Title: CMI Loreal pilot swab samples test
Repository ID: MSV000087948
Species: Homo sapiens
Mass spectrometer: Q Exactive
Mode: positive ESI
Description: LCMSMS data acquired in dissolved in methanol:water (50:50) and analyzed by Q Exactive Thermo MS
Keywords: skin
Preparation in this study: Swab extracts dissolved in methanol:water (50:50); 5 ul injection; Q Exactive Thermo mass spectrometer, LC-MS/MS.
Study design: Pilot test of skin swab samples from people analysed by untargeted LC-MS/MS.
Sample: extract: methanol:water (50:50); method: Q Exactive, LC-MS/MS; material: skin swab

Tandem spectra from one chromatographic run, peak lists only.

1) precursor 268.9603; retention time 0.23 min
62.9821 6
90.9766 17
102.9682 5
104.9923 100
116.9924 48
134.0190 66
135.0030 34
150.0142 4
150.9853 31
156.0764 5
164.9301 21
165.0009 63
165.0129 17
168.9957 7
177.0010 36
180.9963 4
183.0120 3
195.0118 12
199.9910 11
200.0409 17
203.0529 46
225.0341 8

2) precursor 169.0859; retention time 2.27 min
57.0340 15
71.0494 22
79.0543 22
81.0700 27
88.9526 13
95.0855 45
97.0648 15
99.0441 69
100.1120 19
107.0854 20
109.0649 43
111.0441 20
111.0807 22
123.0806 100
125.0963 13
125.1075 17
127.0757 14
128.0194 21
141.0548 23
146.0299 17
151.0755 57
169.0860 26

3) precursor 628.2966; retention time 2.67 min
55.8935 4
62.0020 4
64.9159 5
83.1089 5
159.0798 7
181.0494 14
183.0650 6
202.1564 5
249.1121 100
250.1152 20
339.2057 5
370.0774 6
506.7231 7
602.7838 5

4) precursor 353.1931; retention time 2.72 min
63.0820 2
81.0700 2
96.1217 2
99.0442 2
107.0854 2
123.1168 2
152.9482 2
167.0708 2
181.0498 2
204.9041 2
241.7358 2
320.1316 2
327.4040 2
336.7552 2
353.1933 100

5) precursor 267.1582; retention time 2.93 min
93.0699 10
95.0855 7
99.0441 15
101.0597 13
107.0856 15
111.0805 8
121.1013 14
123.0806 14
125.0599 13
125.0963 8
149.0962 28
163.1117 9
167.1067 25
171.1168 8
189.1275 13
191.1070 22
207.1381 11
209.1174 100
210.1207 12
231.1378 9
249.1483 27
267.1574 57

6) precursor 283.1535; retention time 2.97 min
71.0494 30
83.0492 5
93.0699 6
95.0856 8
97.0648 16
99.0441 100
100.0475 7
101.0598 9
105.0336 6
109.0651 7
111.0805 5
119.0859 6
123.0805 9
125.0600 16
135.0805 6
137.0964 10
139.0756 15
149.0600 7
165.0911 14
183.1020 15
207.1019 13
283.1517 65

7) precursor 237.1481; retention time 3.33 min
71.0494 22
81.0700 21
93.0699 23
95.0855 20
99.0440 24
99.0804 25
105.0335 24
107.0856 19
109.0650 50
111.0806 29
121.1013 21
123.0807 44
125.0964 19
133.1013 19
139.0757 82
149.0965 26
151.0754 61
161.0959 21
191.0593 22
219.1376 35
221.1169 26
237.1471 100

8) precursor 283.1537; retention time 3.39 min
71.0494 18
74.0966 24
85.0648 22
93.0700 41
95.0857 19
97.0648 23
99.0441 77
109.0648 30
109.1014 21
111.0806 27
123.0807 24
137.0964 21
149.0599 19
176.0835 21
183.1019 26
187.1120 21
197.0127 18
201.1279 18
205.1226 25
247.1330 46
265.1430 100
283.1518 71

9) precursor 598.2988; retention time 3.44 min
56.9356 5
76.9003 6
86.0965 13
91.8897 11
122.0937 6
124.9999 11
133.8284 6
138.9786 6
184.0736 100
200.9729 8
337.3582 9

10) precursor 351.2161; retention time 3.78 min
71.0494 28
80.9480 26
81.0700 17
90.9766 27
93.0698 25
95.0854 15
99.0440 35
101.0597 19
107.0856 17
109.0648 21
109.1012 19
111.0808 16
125.0962 37
133.1016 16
149.0962 25
165.0907 18
165.1275 16
183.1018 22
195.1019 16
209.1172 17
333.2049 17
351.2142 100

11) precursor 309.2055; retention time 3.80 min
57.0339 58
59.0495 37
71.0494 35
81.0700 22
93.0699 20
95.0855 33
99.0440 100
99.0804 28
105.0335 25
107.0854 28
109.0649 40
123.0806 39
125.0961 26
127.1117 47
155.1069 27
157.1223 20
163.1116 22
205.1225 71
223.1329 58
273.1846 24
291.1953 55
309.2031 56

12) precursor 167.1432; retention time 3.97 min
84.9598 100
102.9703 17
120.9810 6
124.1124 2
125.1074 3
125.9864 4
143.9970 4
146.0300 3

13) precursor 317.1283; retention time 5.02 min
105.0335 24
106.0368 15
149.0598 100
150.0630 98
151.0651 12

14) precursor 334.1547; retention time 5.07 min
105.0335 12
106.0368 7
149.0598 100
150.0630 95
151.0652 11

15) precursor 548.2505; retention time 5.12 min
54.9061 5
61.0007 7
86.9454 6
91.8885 9
95.0857 6
105.0336 11
149.0599 100
150.0631 16
163.0751 21
193.0860 15
209.2205 7
296.1575 7
367.2863 7
422.4432 8

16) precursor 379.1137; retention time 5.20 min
73.0651 16
90.9767 4
96.0445 4
105.0335 3
109.1014 2
142.9387 37
149.0601 3
163.0753 10
221.7661 2
231.7460 2
311.1262 100
312.1303 11
313.1220 3
329.1369 2
337.1049 28
338.1079 10
339.1097 2
379.1148 5

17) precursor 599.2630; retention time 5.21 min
59.0494 2
68.8942 2
74.9088 4
89.0599 5
91.8885 6
135.8438 3
142.9387 38
147.9781 3
167.9703 3
195.2008 3
206.2133 4
214.8168 3
236.1928 3
248.2575 3
301.2839 3
311.1262 100
312.1299 19
342.6520 4
370.7684 4

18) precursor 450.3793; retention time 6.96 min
57.0704 4
69.0702 2
89.0597 5
90.9767 4
133.0861 3
283.2630 100
284.2664 24
325.2708 9
369.2976 6
370.3007 11
409.1988 2
450.3768 3

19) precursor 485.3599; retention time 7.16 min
57.0703 6
71.0857 8
78.0967 6
81.0699 7
89.0595 8
91.8887 9
95.0854 8
97.1011 6
109.1011 6
125.0964 6
180.9267 5
182.8793 6
228.9017 5
232.0045 6
236.1962 6
240.3047 6
247.0061 7
276.9310 6
312.3579 6
423.5171 7
431.5225 7
485.3598 100

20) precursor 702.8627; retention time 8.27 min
63.9154 6
90.9766 47
155.8995 6
158.9639 47
172.8276 7
226.9514 100
294.0309 7
311.7699 6
362.9256 11
583.9300 7

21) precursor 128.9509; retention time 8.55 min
77.9989 9
84.0444 9
84.0808 2
86.0064 7
87.0040 100
88.9526 4
96.0093 10
97.0076 5
111.9684 6
113.9638 72

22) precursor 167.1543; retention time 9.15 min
84.9597 100
89.0597 3
102.9703 17
118.0350 2
120.0809 4
120.9810 10
125.9865 3
128.0194 5
143.9971 6
146.0300 4
167.1543 39

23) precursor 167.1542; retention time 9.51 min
84.9598 100
102.9703 17
120.0810 2
120.9809 5
125.9863 3
128.0195 5
143.9971 5
146.0302 3
167.1543 24
